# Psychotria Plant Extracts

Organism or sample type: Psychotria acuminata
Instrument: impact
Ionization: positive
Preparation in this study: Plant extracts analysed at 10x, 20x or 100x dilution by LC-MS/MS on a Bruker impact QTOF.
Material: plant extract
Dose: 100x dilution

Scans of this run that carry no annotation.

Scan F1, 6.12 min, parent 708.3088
strong (>30%): 164.071 279.096 294.097
medium (5-30%): 178.090 182.077 221.125 235.110 237.120 262.066 280.098 281.146 284.112 296.107 308.117 311.115 312.105 351.154 461.264

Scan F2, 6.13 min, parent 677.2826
strong (>30%): 252.086 353.186 515.235
medium (5-30%): 113.060 182.142 182.779 186.090 190.079 211.102 266.102 272.148 280.082 281.125 284.112 293.120 354.182 483.203 497.245

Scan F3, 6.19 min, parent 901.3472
strong (>30%): 377.114 391.129 409.138 739.305
medium (5-30%): 123.119 165.056 289.059 308.070 321.092 359.100 360.107 373.120 378.120 392.131 410.141 721.290 740.314 901.356

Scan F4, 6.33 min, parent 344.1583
strong (>30%): 113.982 117.054 144.079 145.081 176.978 179.071 180.047 198.116 245.106 248.947 259.119 263.906 271.128 287.010 287.120 305.152 315.114 317.134

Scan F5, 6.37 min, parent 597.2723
strong (>30%): 179.070 208.096 211.096 222.113 240.123
medium (5-30%): 139.039 141.054 156.070 165.052 166.076 180.102 190.090 193.085 197.082 212.099 241.114 258.133 352.153

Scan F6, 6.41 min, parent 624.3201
strong (>30%): 196.098
medium (5-30%): 144.081 166.089 170.098 179.071 181.077 197.100 222.077 224.126 236.096 254.104 255.182 270.132 352.145 401.207 402.206 403.220 609.291

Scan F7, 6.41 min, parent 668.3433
strong (>30%): 240.122
medium (5-30%): 164.023 166.080 166.872 167.060 196.094 210.107 222.115 224.125 236.098 239.779 240.081 240.896 247.079 304.052 345.157 468.194 506.742

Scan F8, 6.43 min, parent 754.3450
strong (>30%): 326.124
medium (5-30%): 121.091 155.079 164.072 165.069 187.061 196.097 221.127 222.116 294.113 305.170 320.136 327.130 377.071 391.125 418.698 692.918 722.341

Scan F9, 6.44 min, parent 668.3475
strong (>30%): 240.124
medium (5-30%): 144.081 164.071 165.070 166.082 175.995 196.098 208.057 210.112 238.114 240.088 241.125 254.101 280.953 309.135 351.826 370.947 611.293

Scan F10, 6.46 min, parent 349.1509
strong (>30%): 245.109 249.139
medium (5-30%): 142.063 144.081 146.073 158.090 207.084 219.090 232.097 233.113 234.116 247.121 257.108 270.094 271.115 272.123 298.142 315.113

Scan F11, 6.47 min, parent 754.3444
strong (>30%): 326.122
medium (5-30%): 164.072 196.095 204.045 210.109 282.111 296.117 320.126 327.122 328.132 329.144 351.169 381.181 391.135 494.530 523.241 620.270 723.331

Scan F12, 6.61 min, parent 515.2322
strong (>30%): 353.186
medium (5-30%): 144.081 170.101 206.101 210.085 211.089 221.104 223.123 281.125 291.110 303.149 307.142 321.155 323.135 354.188 411.157 443.183 444.175

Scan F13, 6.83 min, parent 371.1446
strong (>30%): 355.136 371.148
medium (5-30%): 183.088 196.093 219.091 233.106 235.125 247.121 248.132 257.104 292.126 298.128 320.139 333.138 341.134 347.138 348.145 349.165

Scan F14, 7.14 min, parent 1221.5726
strong (>30%): 211.098 611.295 612.301 643.326
medium (5-30%): 167.071 179.071 211.059 222.076 243.124 269.147 272.147 352.156 579.268 580.277 607.411 611.888 613.303 644.313

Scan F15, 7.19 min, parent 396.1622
strong (>30%): 144.082
medium (5-30%): 115.051 116.847 134.069 139.038 143.070 154.975 170.099 176.076 226.074 227.074 255.092 262.140 278.742 328.884 342.194 370.146 372.148

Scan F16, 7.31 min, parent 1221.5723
strong (>30%): 211.097 272.150 611.297 612.298
medium (5-30%): 135.041 179.068 223.125 240.121 243.128 254.147 273.145 579.273 580.268 593.299 613.308 643.316 644.334 1127.003

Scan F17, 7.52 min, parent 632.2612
strong (>30%): 179.071 208.098 211.100 222.112 236.092 240.122 250.107 254.138 307.145
medium (5-30%): 164.076 182.093 226.099 237.120 308.151 321.163 345.157 381.176 556.246

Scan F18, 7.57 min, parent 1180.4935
strong (>30%): 230.078 569.221 601.252 602.253
medium (5-30%): 187.058 208.102 231.082 262.105 351.173 379.191 387.174 551.214 570.228 586.212 603.068 646.284 830.601 859.114

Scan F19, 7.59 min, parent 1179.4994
strong (>30%): 230.082 569.229 601.252 602.255
medium (5-30%): 187.036 233.156 240.189 334.142 344.126 382.186 400.172 417.180 519.183 551.219 552.221 570.227 603.275 776.276

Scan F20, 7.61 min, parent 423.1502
strong (>30%): 165.055 166.060
medium (5-30%): 124.072 143.930 148.818 149.017 185.114 199.114 206.089 237.074 242.158 260.885 283.113 285.097 313.095 341.087 373.120 381.140

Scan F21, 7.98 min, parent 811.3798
strong (>30%): 188.071 196.097 383.160
medium (5-30%): 144.089 146.059 147.068 158.972 161.836 166.084 189.075 190.080 197.097 294.159 384.160 421.239 428.130 491.181 492.894

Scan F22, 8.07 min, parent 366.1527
strong (>30%): 144.082
medium (5-30%): 184.091 208.223 229.107 279.115 280.113 314.128 360.112
weak (<5%): 115.054 133.922 146.054 158.098 197.976 251.119 261.110 281.113 308.146 336.142

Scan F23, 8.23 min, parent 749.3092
strong (>30%): 279.119 281.126 365.150 469.195 749.306
medium (5-30%): 164.070 221.123 282.129 296.094 305.133 333.118 334.120 351.135 366.150 451.187 452.188 470.193 471.207

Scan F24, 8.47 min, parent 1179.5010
strong (>30%): 601.254
medium (5-30%): 230.079 231.079 262.103 265.963 294.176 325.105 426.266 478.240 569.228 570.226 571.234 582.075 601.090 601.158 602.255 603.257 603.299

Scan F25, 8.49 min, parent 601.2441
strong (>30%): 230.079 569.227 601.251
medium (5-30%): 148.040 187.037 231.081 233.079 262.107 322.148 334.151 352.150 362.138 381.180 477.240 499.186 551.215 552.222 570.232

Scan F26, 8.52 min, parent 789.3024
strong (>30%): 465.200 789.305
medium (5-30%): 170.101 263.078 265.113 280.102 325.123 361.116 363.178 391.774 419.193 421.212 466.203 467.218 546.265 669.320 701.322 758.308

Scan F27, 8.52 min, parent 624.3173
strong (>30%): 178.087 221.128
medium (5-30%): 134.062 146.065 177.090 189.106 195.847 207.111 214.100 222.132 225.258 252.284 336.173 352.153 381.182 390.840 445.516 568.779

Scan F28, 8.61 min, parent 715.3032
strong (>30%): 209.108 349.157 350.157 587.264
medium (5-30%): 179.071 185.116 210.116 223.199 239.117 240.120 263.124 290.146 317.131 379.167 417.186 588.262 589.275 683.278

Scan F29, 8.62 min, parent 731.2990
strong (>30%): 451.187 452.188
medium (5-30%): 218.123 220.123 253.100 261.100 279.115 280.118 281.130 282.128 308.139 319.151 365.148 434.188 453.195 508.940 699.245 731.310

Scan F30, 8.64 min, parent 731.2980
strong (>30%): 451.185
medium (5-30%): 151.075 182.077 188.081 232.952 279.115 281.131 327.147 341.161 365.149 376.144 433.165 437.001 452.189 453.190 603.234 671.328 731.301

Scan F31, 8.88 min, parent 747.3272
strong (>30%): 144.081 188.071 221.131 307.141 421.211 422.222 435.187 745.325
medium (5-30%): 146.062 166.084 281.129 351.135 353.154 354.141 365.148 381.187 408.188 715.312

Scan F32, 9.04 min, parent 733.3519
strong (>30%): 144.082 281.129 673.344
medium (5-30%): 171.108 226.952 251.154 283.140 320.151 347.172 366.800 375.165 393.216 421.210 593.294 641.297 674.335 715.347 733.352

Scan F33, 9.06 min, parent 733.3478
strong (>30%): 281.128 282.132
medium (5-30%): 144.081 171.092 223.131 251.120 261.146 279.112 300.812 307.147 349.192 380.868 393.216 571.936 641.309 642.318 673.340 674.323

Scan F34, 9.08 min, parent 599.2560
strong (>30%): 341.164 385.157 400.182 599.261
medium (5-30%): 136.159 248.140 272.137 273.138 313.170 315.117 342.168 371.175 372.184 386.145 396.199 399.165 401.184 402.181

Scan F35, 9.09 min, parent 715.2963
strong (>30%): 433.176 434.178 435.183
medium (5-30%): 165.060 168.083 209.068 265.068 281.132 290.109 333.117 340.411 392.322 400.190 401.148 436.188 444.178 499.152 713.296

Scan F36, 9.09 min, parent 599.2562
strong (>30%): 341.163 342.167 385.152 400.177 401.184 599.265
medium (5-30%): 247.123 254.143 272.131 313.169 315.109 329.128 358.126 372.187 386.159 388.162 402.182 402.235

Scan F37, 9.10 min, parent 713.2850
strong (>30%): 433.176
medium (5-30%): 281.130 434.183 435.189 713.293
weak (<5%): 144.078 169.072 196.098 271.031 298.101 349.156 413.194

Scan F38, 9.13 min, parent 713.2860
strong (>30%): 433.177 434.179 435.187
medium (5-30%): 109.853 144.085 200.814 221.104 262.904 281.129 304.120 316.131 350.297 375.873 389.185 432.295 433.047 448.007 713.294

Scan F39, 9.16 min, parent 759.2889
strong (>30%): 479.180
medium (5-30%): 112.880 142.915 145.957 221.107 238.852 281.128 282.132 293.125 333.121 393.144 480.184 482.054 495.190 553.026 640.100 703.371 759.295

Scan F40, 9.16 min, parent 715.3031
strong (>30%): 281.128 435.191 436.194
medium (5-30%): 249.142 263.114 279.119 282.133 317.152 333.121 349.154 350.161 400.867 413.416 433.177 434.177 715.306
weak (<5%): 223.871 252.885

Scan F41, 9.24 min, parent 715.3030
strong (>30%): 281.130 435.190 436.195
medium (5-30%): 245.764 263.118 264.116 279.112 282.131 289.120 333.122 337.159 349.157 350.160 360.151 375.167 433.182 437.193 715.313

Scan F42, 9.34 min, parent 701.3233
strong (>30%): 351.170 701.332
medium (5-30%): 144.082 145.081 171.087 221.131 249.143 251.156 252.158 263.155 273.132 317.163 347.180 352.170 404.172 429.181 599.296 637.276

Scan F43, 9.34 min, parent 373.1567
strong (>30%): 144.080
medium (5-30%): 118.075 123.042 143.072 155.077 203.086 216.101 228.093 259.128 262.105 265.062 268.119 298.060 306.135 345.168 348.136 351.670 357.149

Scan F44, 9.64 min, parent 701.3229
strong (>30%): 144.082 281.128 701.332
medium (5-30%): 250.147 251.117 251.153 263.152 277.173 305.124 331.136 345.159 349.150 419.194 420.197 421.205 447.181 637.268 670.295

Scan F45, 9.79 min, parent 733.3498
strong (>30%): 144.080 281.131 421.214
medium (5-30%): 117.131 124.872 221.115 282.131 364.194 376.170 389.195 397.479 413.776 422.208 539.083 609.310 661.803 701.337 733.357

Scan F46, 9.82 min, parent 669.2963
strong (>30%): 279.112 345.160 346.162 389.185
medium (5-30%): 144.083 280.115 281.128 282.129 315.151 331.137 357.158 359.176 390.188
weak (<5%): 287.153 316.155 347.169 387.175 391.192

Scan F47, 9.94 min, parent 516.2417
strong (>30%): 307.145
medium (5-30%): 110.061 143.075 146.119 161.021 164.072 178.089 182.911 188.042 233.097 242.093 247.308 275.117 277.102 291.105 292.121 416.185 484.229

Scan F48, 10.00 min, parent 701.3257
strong (>30%): 281.130 421.212 422.216
medium (5-30%): 144.080 170.093 265.099 280.117 282.127 351.165 377.185 378.192 419.195 423.221 701.329
weak (<5%): 266.094 293.163 349.165 361.183

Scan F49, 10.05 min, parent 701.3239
strong (>30%): 421.213 422.216 701.332
medium (5-30%): 265.097 267.148 281.127 282.133 319.178 377.181 419.196 423.218
weak (<5%): 266.096 297.122 351.168 352.169

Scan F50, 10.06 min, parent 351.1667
strong (>30%): 144.080 154.066 170.096 249.103
medium (5-30%): 129.064 155.074 156.080 167.071 168.083 169.084 195.085 221.108 222.115 251.118 255.110 279.110 281.132 319.138

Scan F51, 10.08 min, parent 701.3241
strong (>30%): 421.212 701.331
medium (5-30%): 265.097 267.151 281.128 422.218 423.224 699.362
weak (<5%): 266.098 279.116 282.129 283.138 297.125 377.191 669.307

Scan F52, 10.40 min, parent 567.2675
strong (>30%): 221.108 347.183
medium (5-30%): 155.136 158.927 204.098 222.113 234.784 273.148 286.134 289.172 346.163 348.187 366.158 383.166 419.199 493.237 517.248 535.250

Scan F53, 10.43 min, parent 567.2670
strong (>30%): 221.105 345.155 567.275
medium (5-30%): 100.134 144.081 222.120 305.131 324.158 337.179 347.177 364.162 382.170 397.183 507.243 509.258 535.247 536.255 564.613

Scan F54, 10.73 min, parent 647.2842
strong (>30%): 154.086 222.114 417.178 418.179 615.266
medium (5-30%): 159.106 211.096 232.098 244.099 266.093 373.820 481.175 513.203 516.312 545.234 574.876 583.213 632.005

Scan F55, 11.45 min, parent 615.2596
strong (>30%): 222.112 417.178
medium (5-30%): 154.087 188.100 223.116 230.083 244.094 245.102 331.145 401.188 403.167 404.161 418.185 419.189 420.198 482.171 513.200 545.228

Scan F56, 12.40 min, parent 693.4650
strong (>30%): 158.968 213.017 216.840 220.924 226.953 269.163 288.918 298.909 307.147 323.256 344.218 396.285 439.145 508.243 531.563 643.382 667.843 687.713

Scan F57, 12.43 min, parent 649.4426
strong (>30%): 649.450
medium (5-30%): 149.100 154.064 158.967 164.097 167.109 176.973 238.913 252.881 281.123 293.176 317.917 384.187 419.386 454.831 457.697 638.741 647.554

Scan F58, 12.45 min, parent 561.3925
strong (>30%): 561.396
medium (5-30%): 406.380 414.250 559.516
weak (<5%): 128.954 257.121 269.140 299.732 326.142 330.796 358.317 375.167 384.308 464.762 528.534 538.510 557.316 558.515

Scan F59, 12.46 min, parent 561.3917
strong (>30%): 561.399
medium (5-30%): 148.083 178.084 184.913 260.132 264.134 297.290 310.869 311.248 340.872 374.881 398.832 423.225 437.494 447.306 448.027 524.436 559.529

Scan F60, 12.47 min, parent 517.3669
strong (>30%): 517.370
medium (5-30%): 147.060 152.023 224.983 236.140 281.049 302.217 311.948 383.173 435.315 436.150 462.375 463.754 467.718 477.197 501.823 507.928
weak (<5%): 515.375
